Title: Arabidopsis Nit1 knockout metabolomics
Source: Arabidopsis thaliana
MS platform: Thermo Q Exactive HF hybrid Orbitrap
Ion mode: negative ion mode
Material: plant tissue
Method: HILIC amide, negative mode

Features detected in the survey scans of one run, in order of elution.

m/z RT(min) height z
91.002 4.16 1.7e6 -
133.050 4.16 1.2e6 -
424.147 4.16 4.6e5 1
112.984 4.16 3.8e5 -
431.157 4.16 3.4e5 1
128.958 4.16 3.3e5 -
308.055 4.16 2.6e5 -
179.070 4.16 2.6e5 -
85.028 4.18 9.4e5 -
112.987 4.19 3.6e6 -
100.003 4.19 1.7e6 -
140.985 4.19 6.8e5 -
357.119 4.19 3.9e5 -
263.060 4.19 3.4e5 -
253.039 4.19 3.0e5 -
189.076 4.20 7.5e5 1
418.145 4.20 5.7e5 1
243.051 4.20 5.2e5 -
71.013 4.22 4.0e6 -
89.023 4.22 2.9e6 -
91.002 4.22 1.8e6 -
100.003 4.22 1.9e6 -
130.022 4.22 1.0e6 -
309.046 4.22 7.5e5 -
263.041 4.22 4.1e5 -
87.007 4.23 7.3e5 -
211.028 4.23 2.5e5 -
217.071 4.24 1.8e6 1
134.864 4.24 1.1e6 -
281.070 4.24 3.7e5 -
176.027 4.24 3.7e5 -
101.060 4.24 3.5e5 -
132.867 4.25 1.5e6 -
99.010 4.25 2.7e5 -
124.987 4.25 8.9e5 -
182.969 4.25 3.2e5 -
228.051 4.26 3.3e6 1
383.047 4.26 3.0e6 1
83.013 4.26 2.7e6 -
144.001 4.26 2.6e6 -
361.151 4.26 2.6e6 1
223.046 4.26 2.5e6 1
147.029 4.26 1.8e6 1
177.040 4.26 1.8e6 -
159.029 4.26 1.7e6 1
208.985 4.26 1.6e6 1
421.164 4.26 1.5e6 -
385.151 4.26 1.4e6 1
100.011 4.26 1.4e6 -
115.002 4.26 1.3e6 -
339.093 4.26 1.3e6 -
100.932 4.26 1.2e6 -
469.081 4.26 1.2e6 1
140.009 4.26 1.1e6 -
391.033 4.26 1.1e6 1
281.052 4.26 1.1e6 -
87.007 4.26 9.6e5 -
173.049 4.26 6.1e5 -
397.078 4.26 5.7e5 -
63.503 4.26 5.5e5 -
297.098 4.26 5.5e5 -
155.009 4.26 5.5e5 -
173.015 4.26 5.4e5 -
136.862 4.26 4.8e5 -
423.160 4.26 4.7e5 -
309.102 4.26 4.3e5 -
143.028 4.26 4.0e5 -
367.041 4.26 4.0e5 -
377.054 4.26 4.0e5 -
199.097 4.26 3.7e5 -
213.017 4.26 3.6e5 -
437.159 4.26 3.5e5 -
421.127 4.26 3.4e5 -
142.991 4.26 3.3e5 -
321.100 4.26 3.2e5 -
397.127 4.26 3.2e5 -
63.505 4.26 3.1e5 -
839.499 4.26 2.9e5 -
581.189 4.26 2.7e5 -
553.178 4.26 2.7e5 -
289.020 4.26 2.6e5 -
124.970 4.26 2.5e5 -
99.025 4.26 2.5e5 -
292.031 4.27 1.4e6 -
287.005 4.27 7.3e5 -
351.057 4.27 5.3e5 -
305.115 4.27 4.6e5 -
86.756 4.27 3.3e5 -
559.204 4.27 2.9e5 -
400.945 4.27 2.8e5 -
105.007 4.27 2.7e5 -
390.036 4.27 2.7e5 -
299.008 4.27 2.6e5 -
101.023 4.27 1.3e6 -
130.022 4.28 1.8e6 1
229.000 4.28 1.1e6 -
275.041 4.28 6.1e5 -
88.987 4.28 3.2e5 -
422.167 4.28 2.7e5 -
175.012 4.29 1.1e6 -
349.030 4.29 1.1e6 -
220.018 4.29 8.9e5 -
127.003 4.29 6.5e5 -
458.153 4.29 5.5e5 -
227.009 4.29 4.5e5 -
315.003 4.29 4.3e5 -
313.024 4.29 3.4e5 -
146.017 4.29 3.2e5 -
154.998 4.29 3.0e5 -
240.996 4.29 2.8e5 -
185.003 4.29 2.8e5 -
418.135 4.29 2.6e5 -
130.997 4.29 2.6e5 -
221.019 4.29 2.6e5 -
206.045 4.29 2.5e5 -
78.917 4.30 7.7e5 -
86.032 4.30 4.2e5 -
68.997 4.30 3.7e5 -
80.915 4.30 1.8e6 -
366.040 4.30 1.8e6 -
101.023 4.30 1.8e6 -
73.028 4.30 1.1e6 -
112.011 4.30 1.1e6 -
67.018 4.30 3.7e5 -
124.987 4.31 9.7e5 -
259.119 4.31 7.9e5 -
120.995 4.31 5.5e5 -
815.500 4.32 1.7e6 1
248.023 4.32 1.3e6 -
143.034 4.32 8.6e5 -
817.515 4.32 8.3e5 1
467.111 4.32 5.5e5 -
180.812 4.32 4.6e5 -
272.078 4.32 4.3e5 -
325.078 4.32 4.2e5 -
61.987 4.32 4.1e5 -
256.046 4.32 3.9e5 -
335.062 4.32 3.7e5 -
837.484 4.32 3.5e5 1
143.030 4.32 2.9e5 -
135.044 4.32 8.6e5 1
206.789 4.32 3.2e5 -
421.051 4.34 2.9e6 1
117.018 4.34 2.7e6 -
222.765 4.34 1.2e6 -
224.763 4.34 9.7e5 -
176.817 4.34 6.5e5 -
465.113 4.34 6.3e5 -
220.766 4.34 5.0e5 -
288.957 4.34 4.9e5 -
67.736 4.34 3.6e5 -
68.236 4.34 3.5e5 -
294.689 4.34 3.2e5 -
250.739 4.34 3.0e5 -
296.687 4.34 2.9e5 -
467.075 4.34 2.9e5 -
629.071 4.34 2.8e5 -
393.978 4.34 2.7e5 -
395.976 4.34 2.7e5 -
99.044 4.34 2.6e5 -
254.933 4.34 2.5e5 -
389.135 4.35 9.1e5 1
465.077 4.35 3.6e5 -
290.955 4.35 3.4e5 -
96.782 4.35 3.3e5 -
85.028 4.36 4.3e6 -
178.814 4.36 9.4e5 -
101.023 4.37 1.1e6 -
345.119 4.39 1.7e6 1
100.003 4.39 1.4e6 -
547.147 4.39 1.2e6 1
134.046 4.39 1.1e6 -
132.867 4.39 9.5e5 -
119.049 4.39 4.6e5 -
399.057 4.39 4.0e5 -
297.101 4.39 3.4e5 -
399.094 4.39 3.2e5 -
295.103 4.40 5.0e5 -
299.114 4.40 2.8e5 -
555.295 4.40 2.5e5 -
259.119 4.41 3.2e5 -
134.046 4.41 3.5e6 -
89.023 4.42 2.0e6 -
309.119 4.42 3.4e5 -
112.987 4.44 4.3e6 -
89.023 4.44 2.3e6 -
147.065 4.44 2.2e6 -
122.975 4.44 1.9e6 -
132.867 4.44 1.5e6 -
100.003 4.44 1.3e6 -
319.130 4.44 4.0e5 -
338.088 4.44 2.6e5 -
91.002 4.44 1.8e6 -
117.018 4.44 1.8e6 -
163.060 4.44 6.9e5 1
135.049 4.44 3.7e5 -
209.066 4.45 1.2e6 1
112.987 4.46 3.4e6 -
112.987 4.49 3.3e6 -
309.083 4.49 1.5e6 1
